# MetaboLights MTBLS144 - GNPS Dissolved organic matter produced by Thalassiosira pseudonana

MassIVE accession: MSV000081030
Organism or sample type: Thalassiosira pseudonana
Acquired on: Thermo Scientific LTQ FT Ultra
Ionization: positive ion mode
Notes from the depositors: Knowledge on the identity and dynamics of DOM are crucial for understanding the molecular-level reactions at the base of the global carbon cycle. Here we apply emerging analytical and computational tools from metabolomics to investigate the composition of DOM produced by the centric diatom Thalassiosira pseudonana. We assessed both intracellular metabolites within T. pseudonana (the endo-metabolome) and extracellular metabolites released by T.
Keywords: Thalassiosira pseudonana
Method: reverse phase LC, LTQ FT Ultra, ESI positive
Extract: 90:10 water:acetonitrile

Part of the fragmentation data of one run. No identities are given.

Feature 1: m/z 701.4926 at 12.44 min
457.284:22 574.366:17 591.377:41 639.352:13 657.459:59 658.496:23 665.317:66 666.415:25 683.359:100 684.425:23

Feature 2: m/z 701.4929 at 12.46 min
457.276:30 475.270:19 591.433:30 639.437:18 657.443:65 658.519:35 665.450:77 666.404:40 683.445:100 684.513:24

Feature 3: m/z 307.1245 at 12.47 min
183.049:41 185.028:82 186.065:10 197.038:11 262.055:15 263.095:19 264.870:6 275.109:9 277.116:100 278.067:21

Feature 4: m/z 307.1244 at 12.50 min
183.074:34 185.043:77 186.054:9 197.093:7 262.083:15 263.065:22 265.810:10 275.102:9 277.068:100 278.033:23

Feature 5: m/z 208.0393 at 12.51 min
127.156:27 133.108:15 145.015:8 151.044:16 160.952:67 162.018:8 165.035:10 165.991:53 166.889:100 178.061:10

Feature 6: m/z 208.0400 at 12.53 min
89.106:8 133.109:12 145.171:8 150.991:11 161.013:63 162.116:5 165.047:6 165.954:62 166.912:100 175.785:4

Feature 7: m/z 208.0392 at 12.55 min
89.047:10 127.103:37 133.062:8 151.010:15 160.959:72 165.040:5 166.005:67 166.891:100 175.199:6 178.875:14

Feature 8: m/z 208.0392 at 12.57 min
133.156:7 148.960:5 151.100:12 161.015:94 161.931:12 163.041:6 165.129:12 165.898:68 166.912:100 178.877:6

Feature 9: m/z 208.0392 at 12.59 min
89.122:12 133.052:9 144.990:5 151.033:16 160.966:75 161.983:8 162.879:6 164.967:8 166.033:60 166.902:100

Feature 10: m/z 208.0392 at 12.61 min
89.092:7 127.095:29 151.073:9 161.002:59 161.902:9 162.996:8 164.066:8 164.934:8 166.020:59 166.876:100

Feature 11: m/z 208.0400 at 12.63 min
89.064:7 127.133:39 151.069:8 160.990:56 161.913:5 162.947:6 165.146:9 165.998:62 166.886:100 179.021:6

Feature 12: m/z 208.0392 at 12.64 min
127.139:25 131.045:5 145.006:6 151.135:6 160.960:66 162.107:7 163.119:10 165.049:6 165.995:50 166.924:100

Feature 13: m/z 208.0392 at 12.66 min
127.132:41 149.112:4 151.194:5 160.994:55 163.106:11 165.042:5 166.016:54 166.887:100

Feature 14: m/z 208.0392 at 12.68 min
89.095:8 127.056:48 147.075:8 160.915:74 162.010:9 162.946:8 165.152:20 166.013:76 166.924:100 167.914:7

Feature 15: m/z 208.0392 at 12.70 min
127.097:37 133.030:7 145.077:5 151.028:13 160.949:82 161.935:7 163.010:11 165.016:13 166.003:80 166.941:100

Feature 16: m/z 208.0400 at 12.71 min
127.068:28 151.038:9 160.963:77 162.075:6 162.993:10 165.116:9 166.039:74 166.923:100 167.798:5 178.918:8

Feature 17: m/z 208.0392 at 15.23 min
127.115:21 151.106:5 160.957:56 162.120:7 164.874:7 165.969:88 166.912:100 167.925:4 179.127:6

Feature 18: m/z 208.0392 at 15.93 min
127.170:21 133.163:4 151.091:4 161.005:64 166.058:100 166.893:99 181.165:4

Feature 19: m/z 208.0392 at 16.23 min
127.106:22 133.179:5 151.030:5 161.012:41 163.067:4 165.994:70 166.907:100 177.838:5

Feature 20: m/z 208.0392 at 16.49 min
152.143:4 160.933:46 162.119:6 165.989:78 166.898:100 179.174:4

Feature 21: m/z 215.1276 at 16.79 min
83.070:6 101.035:17 111.070:100 128.985:96 146.968:14 172.923:9 179.031:19

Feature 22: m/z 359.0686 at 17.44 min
278.178:11 314.923:6 317.070:17 317.770:100

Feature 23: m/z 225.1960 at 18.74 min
83.101:23 100.978:8 143.068:63 169.055:5 169.940:5 179.088:5 182.152:6 182.951:100 183.993:42

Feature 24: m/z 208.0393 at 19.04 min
132.996:5 160.963:29 165.060:6 165.982:73 166.901:100 178.842:8

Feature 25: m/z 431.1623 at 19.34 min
283.285:8 318.861:13 329.034:32 334.003:49 374.839:100 384.056:8 389.031:24 389.981:58 390.889:9 401.181:9

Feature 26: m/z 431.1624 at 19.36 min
318.865:15 328.023:6 329.053:19 334.032:46 374.839:100 385.101:6 386.259:6 386.945:7 389.006:23 389.984:76

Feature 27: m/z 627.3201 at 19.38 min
221.018:4 271.126:5 277.015:11 333.122:100 350.704:7 565.027:72

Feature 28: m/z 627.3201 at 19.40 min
221.057:5 271.155:4 277.035:11 333.014:100 350.765:7 565.106:75

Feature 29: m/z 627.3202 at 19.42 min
221.047:5 277.021:11 333.032:100 350.735:7 565.062:78

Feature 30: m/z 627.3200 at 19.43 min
221.008:5 271.084:5 277.050:13 333.053:100 350.721:9 565.142:80

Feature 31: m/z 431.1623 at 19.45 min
329.101:12 333.976:44 347.009:15 362.884:8 374.173:10 374.883:100 385.136:9 385.972:12 388.961:28 389.979:52

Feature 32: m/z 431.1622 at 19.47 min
201.904:10 329.096:18 334.131:35 374.900:100 384.094:9 384.960:14 388.081:24 388.922:24 389.989:69 395.143:11

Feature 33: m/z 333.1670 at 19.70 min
277.022:100 278.108:14 290.890:16 291.863:7

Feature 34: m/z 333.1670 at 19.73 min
275.984:5 277.096:100 277.981:14 290.833:22 291.833:7

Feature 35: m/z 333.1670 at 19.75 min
277.083:100 278.130:11 290.783:20 291.712:18

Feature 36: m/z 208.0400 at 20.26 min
127.086:19 160.900:24 161.992:5 164.977:5 165.990:83 166.914:100

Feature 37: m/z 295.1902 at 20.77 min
139.095:5 161.011:4 175.086:5 193.128:7 195.123:4 203.015:12 221.081:100 239.072:39 249.118:10

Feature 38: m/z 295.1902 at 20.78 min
139.097:5 161.079:5 175.073:5 193.141:7 203.063:13 221.054:100 239.088:40 249.112:10 267.128:4

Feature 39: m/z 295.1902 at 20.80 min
139.105:6 161.072:5 175.158:6 193.083:6 195.103:4 203.084:14 221.102:100 239.062:40 249.186:10 267.169:5

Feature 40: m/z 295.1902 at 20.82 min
139.093:5 161.030:6 175.156:4 193.144:6 203.052:13 221.093:100 239.072:39 249.111:11

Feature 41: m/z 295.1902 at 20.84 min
139.107:6 161.072:5 175.059:5 193.061:6 203.108:13 221.056:100 239.045:40 249.111:10

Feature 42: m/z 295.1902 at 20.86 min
139.093:6 161.070:5 175.108:5 179.081:4 193.113:6 203.109:12 221.083:100 239.042:38 249.136:8 267.132:4

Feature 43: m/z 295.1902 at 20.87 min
139.141:4 161.097:5 175.071:5 193.091:7 195.123:5 203.071:12 221.053:100 239.056:36 249.126:10 267.093:4

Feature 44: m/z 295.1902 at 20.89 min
139.099:5 161.080:5 175.062:5 179.078:4 193.110:6 195.112:4 203.033:11 221.066:100 239.085:42 249.197:8

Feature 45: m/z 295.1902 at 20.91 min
139.079:5 161.041:5 175.125:5 193.131:6 195.161:4 203.053:13 221.103:100 239.086:38 249.122:11

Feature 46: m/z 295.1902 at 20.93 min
139.089:5 161.037:4 175.109:5 193.104:5 195.118:4 203.063:12 221.095:100 239.093:39 249.114:9 267.163:5

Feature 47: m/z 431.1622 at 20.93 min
184.955:15 333.244:5 362.806:5 383.899:6 385.091:9 389.042:25 389.945:100 390.938:12 400.733:6

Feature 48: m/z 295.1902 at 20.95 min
139.100:5 161.086:5 175.056:4 193.118:6 203.050:11 221.045:100 239.054:42 249.071:9

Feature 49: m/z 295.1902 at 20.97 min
139.151:4 161.128:4 175.082:4 193.039:5 195.118:4 203.126:13 221.050:100 239.057:41 249.086:9 267.080:4

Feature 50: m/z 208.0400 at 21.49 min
160.939:22 166.011:77 166.887:100

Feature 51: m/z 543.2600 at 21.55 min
301.021:8 303.050:100 304.021:16 320.940:10 361.956:14 402.135:12 427.097:18 444.057:14 509.150:87 510.191:23

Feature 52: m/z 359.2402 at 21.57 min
185.110:7 302.029:7 312.852:5 316.941:100 317.871:43 319.079:8 323.154:26

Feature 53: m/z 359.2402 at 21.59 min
185.128:6 278.163:7 302.151:8 303.178:6 312.116:5 313.099:9 316.922:100 317.875:45 318.853:17 323.020:9

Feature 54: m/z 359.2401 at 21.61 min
313.003:6 316.910:100 317.933:39 318.887:18 323.214:6

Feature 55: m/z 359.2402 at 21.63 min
237.301:5 278.313:5 312.937:10 314.353:5 316.885:100 317.854:48 318.829:25 323.102:9

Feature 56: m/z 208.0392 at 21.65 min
127.075:21 161.006:21 163.018:5 165.988:85 166.900:100

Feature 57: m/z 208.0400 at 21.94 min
127.088:21 160.963:21 165.986:75 166.888:100 178.928:4

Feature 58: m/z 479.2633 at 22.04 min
359.302:57 372.894:45 387.050:81 397.462:96 410.925:41 415.059:100 432.897:51 433.992:73 437.207:45 438.039:76

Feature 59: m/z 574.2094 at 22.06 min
486.074:11 487.008:100 504.134:6 504.754:9 527.940:5 531.737:6 532.877:73

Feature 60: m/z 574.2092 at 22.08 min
318.905:5 486.025:7 487.048:100 527.984:7 532.151:6 532.865:75

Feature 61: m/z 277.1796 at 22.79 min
165.006:21 221.037:100 235.132:11

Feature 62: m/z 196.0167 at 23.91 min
135.147:6 152.838:4 153.972:81 154.883:100 167.045:10

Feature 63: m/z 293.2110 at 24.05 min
121.098:100 122.038:8 177.140:15 233.234:6 250.962:16 251.884:9 263.106:9

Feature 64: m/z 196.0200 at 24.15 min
153.960:76 154.917:100 167.014:9

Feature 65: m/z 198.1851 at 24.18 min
69.078:13 97.057:30 107.072:17 122.924:14 137.164:13 139.141:13 140.987:19 156.014:85 156.992:100 161.174:16

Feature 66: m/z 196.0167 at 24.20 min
123.119:5 139.052:4 153.964:79 154.903:100 155.899:4 167.089:7

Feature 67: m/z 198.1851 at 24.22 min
72.091:13 95.127:16 97.096:28 121.052:24 125.040:9 128.161:15 141.096:35 155.965:60 156.892:100 166.868:9

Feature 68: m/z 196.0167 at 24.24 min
107.100:5 121.154:11 139.152:5 153.950:75 154.902:100

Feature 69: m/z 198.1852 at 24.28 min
67.041:9 93.127:15 97.052:36 120.984:17 141.142:21 151.101:14 154.988:14 155.959:52 156.971:100 163.202:14

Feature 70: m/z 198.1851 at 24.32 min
83.002:36 97.072:48 100.120:8 107.091:23 109.069:18 123.059:16 141.024:11 155.018:12 156.040:65 156.842:100

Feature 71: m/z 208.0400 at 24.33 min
127.095:51 161.045:7 166.008:86 166.883:100

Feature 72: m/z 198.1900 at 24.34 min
69.078:19 92.989:33 97.070:26 106.983:26 121.134:20 139.173:11 140.995:32 156.010:58 156.871:100 163.062:14

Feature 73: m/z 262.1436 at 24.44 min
146.031:17 202.026:33 203.121:23 206.057:100 206.999:16 219.062:8 219.920:7 220.908:7 232.039:16 246.149:6

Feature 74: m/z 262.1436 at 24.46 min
146.060:18 202.108:34 203.038:17 204.150:5 206.080:100 207.024:11 219.170:15 220.002:10 220.925:5 232.018:13

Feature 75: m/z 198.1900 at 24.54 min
81.106:30 86.080:9 97.119:43 121.127:12 125.151:15 141.052:29 156.038:59 156.995:100 157.998:15 161.154:10

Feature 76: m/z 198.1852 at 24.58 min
81.070:16 83.118:37 107.037:27 114.057:14 125.150:12 141.117:20 151.923:15 156.020:44 156.896:100 169.138:10

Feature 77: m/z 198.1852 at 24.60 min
100.096:13 107.136:26 111.090:8 121.099:16 125.078:9 155.997:48 156.908:100 160.992:9 163.112:10 169.146:9

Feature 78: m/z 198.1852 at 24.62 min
95.097:47 97.114:67 107.101:28 123.137:20 141.073:47 151.121:11 151.978:13 155.943:62 156.965:100 157.924:27

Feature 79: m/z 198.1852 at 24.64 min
83.094:8 95.118:3 100.107:3 114.091:3 121.145:5 125.098:3 140.997:4 155.975:8 156.972:15 198.187:100

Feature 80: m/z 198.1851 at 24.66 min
81.052:30 83.120:49 93.090:15 100.016:19 107.113:28 114.013:17 141.136:26 154.981:22 156.038:36 156.951:100

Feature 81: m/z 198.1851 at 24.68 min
95.115:19 97.135:38 100.098:14 107.115:24 109.111:19 111.040:21 121.143:23 141.166:20 155.983:65 157.037:100

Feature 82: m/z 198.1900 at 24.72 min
81.105:30 97.058:61 107.137:33 121.028:16 123.005:16 137.137:12 139.056:13 141.031:28 156.046:55 156.965:100

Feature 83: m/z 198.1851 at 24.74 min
83.100:62 95.095:25 97.050:25 107.138:23 121.101:37 128.107:19 135.104:14 141.044:37 155.952:50 156.905:100

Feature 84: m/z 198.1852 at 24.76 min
69.092:22 81.116:23 93.126:15 97.081:39 109.062:14 125.128:21 140.994:19 151.180:14 155.992:54 156.988:100

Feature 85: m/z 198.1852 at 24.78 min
81.082:13 83.100:35 93.029:19 107.033:17 109.059:19 111.144:16 121.126:20 125.148:15 155.998:36 157.002:100

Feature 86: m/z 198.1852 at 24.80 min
69.069:25 81.116:22 83.116:25 97.119:54 100.099:31 107.073:28 121.116:16 141.121:41 156.018:40 156.885:100

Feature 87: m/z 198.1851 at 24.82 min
95.102:25 107.067:22 123.147:18 128.098:11 141.096:30 155.981:50 156.925:100 158.095:10 161.187:20 170.062:14

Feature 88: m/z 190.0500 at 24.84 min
144.979:30 148.958:100 149.972:18

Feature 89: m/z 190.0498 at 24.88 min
145.002:30 148.971:100 149.958:11

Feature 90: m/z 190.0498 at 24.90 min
145.037:29 148.985:100 150.022:12

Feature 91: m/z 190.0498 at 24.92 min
145.011:38 148.989:100 149.937:22

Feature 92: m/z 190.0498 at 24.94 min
144.998:43 147.857:4 148.991:100 149.909:23

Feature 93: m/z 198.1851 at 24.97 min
79.098:12 81.037:41 83.099:20 95.097:52 111.031:16 114.131:12 141.023:26 155.087:16 155.939:43 156.875:100

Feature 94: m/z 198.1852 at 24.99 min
79.097:12 86.012:15 97.134:24 107.062:31 111.149:11 128.067:15 138.176:9 141.070:27 155.965:64 156.974:100

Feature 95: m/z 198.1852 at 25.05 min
81.063:28 83.090:59 95.085:29 97.116:56 99.982:20 121.091:24 141.091:22 151.180:26 156.041:63 156.939:100

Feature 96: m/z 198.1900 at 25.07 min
69.081:28 93.081:24 95.133:25 97.099:48 121.132:22 141.004:42 155.029:16 156.086:46 156.993:100 157.986:16

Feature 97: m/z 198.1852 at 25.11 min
83.048:38 95.129:26 109.071:20 111.127:14 121.019:39 137.011:21 141.081:29 155.938:35 156.961:100 158.119:10

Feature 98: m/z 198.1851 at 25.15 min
69.076:15 80.987:20 95.077:21 97.093:45 100.109:14 121.144:24 141.046:13 155.154:15 155.944:21 157.021:100

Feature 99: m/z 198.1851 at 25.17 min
69.025:23 99.135:19 100.077:13 111.053:24 137.062:14 141.100:35 154.831:16 155.990:50 156.958:100 162.940:19

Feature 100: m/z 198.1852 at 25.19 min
83.081:33 95.096:20 97.116:33 99.137:13 107.107:23 111.080:15 123.125:14 140.976:39 155.964:36 156.911:100

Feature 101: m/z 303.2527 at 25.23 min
95.087:58 97.131:18 103.100:12 109.119:48 211.251:31 229.238:82 234.879:16 260.846:13 261.710:100 262.758:12

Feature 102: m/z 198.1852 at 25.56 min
69.098:32 95.084:41 97.084:59 111.146:28 121.128:38 123.089:27 141.153:35 156.059:46 157.025:100 163.185:20

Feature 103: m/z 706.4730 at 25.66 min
291.119:100 327.078:38 453.434:35 465.284:23 492.994:23 535.246:23 579.281:78 638.225:31 660.828:28 661.352:47

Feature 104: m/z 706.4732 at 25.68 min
291.251:56 327.008:28 453.380:65 454.134:23 579.308:100 580.345:39 636.427:24 646.229:24 660.582:17 669.799:22

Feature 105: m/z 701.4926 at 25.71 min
457.317:45 591.584:19 603.354:20 639.366:21 655.629:34 657.408:75 658.168:24 665.405:42 666.227:22 683.458:100

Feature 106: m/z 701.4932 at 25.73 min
420.259:13 591.310:17 633.129:21 654.478:14 655.152:40 657.439:33 665.506:45 666.780:23 683.402:76 701.504:100

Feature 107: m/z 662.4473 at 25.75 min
247.153:34 291.190:78 335.193:17 459.054:18 491.039:15 594.734:25 614.935:33 616.384:26 617.179:100 618.173:21

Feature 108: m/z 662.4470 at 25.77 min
291.169:100 459.145:31 491.201:33 526.729:29 592.574:25 594.837:37 615.750:26 616.714:26 617.330:90 619.323:27

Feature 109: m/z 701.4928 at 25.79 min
457.152:21 575.200:15 591.630:21 592.548:18 654.950:53 657.448:37 664.524:22 665.434:26 683.440:100 684.521:30

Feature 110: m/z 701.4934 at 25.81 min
457.342:26 574.419:25 591.346:42 632.881:38 655.148:47 657.513:52 658.392:22 665.400:65 666.548:29 683.474:100

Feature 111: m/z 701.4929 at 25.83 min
476.376:25 559.548:18 560.697:22 653.984:26 655.031:51 655.797:18 657.365:38 665.430:61 683.330:100 684.465:24

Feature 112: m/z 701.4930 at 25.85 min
457.327:57 475.386:25 653.864:50 654.710:34 657.462:100 658.479:50 659.628:29 665.427:76 666.478:39 683.537:86

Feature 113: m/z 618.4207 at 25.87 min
247.222:12 291.261:84 292.206:14 334.856:14 447.139:34 548.977:12 550.580:18 571.098:13 573.256:100 574.181:24

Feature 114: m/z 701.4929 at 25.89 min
474.523:26 591.073:23 653.862:58 655.146:25 657.357:59 658.441:40 665.349:96 666.583:27 683.360:100 684.440:32

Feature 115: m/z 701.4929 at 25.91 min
457.280:34 591.613:35 654.117:47 655.024:29 655.769:25 657.616:95 658.430:46 665.481:48 666.470:47 683.533:100

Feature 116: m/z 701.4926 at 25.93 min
401.341:25 475.432:31 574.368:23 655.029:45 655.749:29 657.332:61 665.448:100 666.410:40 683.286:90 684.400:32

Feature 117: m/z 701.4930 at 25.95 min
457.385:18 474.269:20 573.110:17 574.524:19 591.393:34 637.044:15 655.108:15 657.468:35 665.403:41 683.406:100

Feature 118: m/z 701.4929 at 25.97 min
532.354:14 591.182:15 654.451:31 655.452:28 656.157:20 657.402:16 658.571:17 665.270:53 666.641:19 683.471:100
